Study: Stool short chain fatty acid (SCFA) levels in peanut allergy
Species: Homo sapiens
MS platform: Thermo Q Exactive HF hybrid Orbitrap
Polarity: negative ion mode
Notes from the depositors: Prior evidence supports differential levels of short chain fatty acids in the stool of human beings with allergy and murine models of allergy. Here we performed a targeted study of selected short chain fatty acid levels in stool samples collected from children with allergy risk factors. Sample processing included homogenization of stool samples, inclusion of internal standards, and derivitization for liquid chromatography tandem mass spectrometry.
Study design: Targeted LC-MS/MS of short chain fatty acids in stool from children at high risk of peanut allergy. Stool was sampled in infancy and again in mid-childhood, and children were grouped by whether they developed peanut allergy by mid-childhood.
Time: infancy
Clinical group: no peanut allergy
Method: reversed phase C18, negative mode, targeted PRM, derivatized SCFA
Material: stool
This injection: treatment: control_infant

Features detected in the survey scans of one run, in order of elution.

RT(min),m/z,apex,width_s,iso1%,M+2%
9.67,219.9492,8.6e3,29,-,-
9.67,178.8142,7.7e3,3,-,-
9.67,430.9275,6.0e3,7,-,-
9.67,156.0653,5.8e3,2,-,-
9.68,297.2455,1.6e4,3,-,-
9.68,174.9970,9.9e3,3,-,-
9.68,159.9806,7.1e3,8,-,-
9.68,189.0757,6.0e3,3,-,-
9.68,253.9029,6.0e3,3,-,-
9.68,181.0858,1.8e4,9,-,-
9.68,268.1913,9.7e3,4,-,-
9.68,384.1457,6.1e3,4,-,-
9.68,316.9053,5.8e3,5,-,-
9.69,309.8559,6.3e3,2,-,-
9.69,316.8866,6.1e3,5,-,-
9.69,393.8929,6.0e3,7,-,-
9.69,389.8911,5.9e3,3,-,-
9.69,309.0989,1.3e4,3,-,-
9.69,476.1081,1.3e4,3,-,-
9.69,288.9140,6.6e3,4,-,-
9.69,399.9190,6.5e3,6,-,-
9.69,357.1542,6.2e3,3,-,-
9.69,243.9554,6.1e3,7,-,-
9.69,169.0494,5.9e3,3,-,-
9.69,162.0184,5.8e3,6,-,-
9.70,318.0917,2.0e4,3,-,-
9.70,315.0728,1.3e4,3,-,-
9.70,189.9200,7.2e3,5,-,-
9.70,311.0954,8.5e3,10,-,-
9.70,160.8408,6.8e3,10,-,-
9.70,377.1964,6.3e3,2,-,-
9.70,214.1439,5.7e3,4,-,-
9.71,444.8903,8.1e3,17,-,-
9.71,285.1338,7.3e3,6,-,-
9.71,367.1455,6.7e3,4,-,-
9.71,286.9693,6.3e3,10,-,-
9.71,331.1907,5.8e3,2,-,-
9.71,328.8938,7.5e3,5,-,-
9.71,417.0815,6.9e3,25,-,-
9.71,235.8604,6.9e3,22,-,-
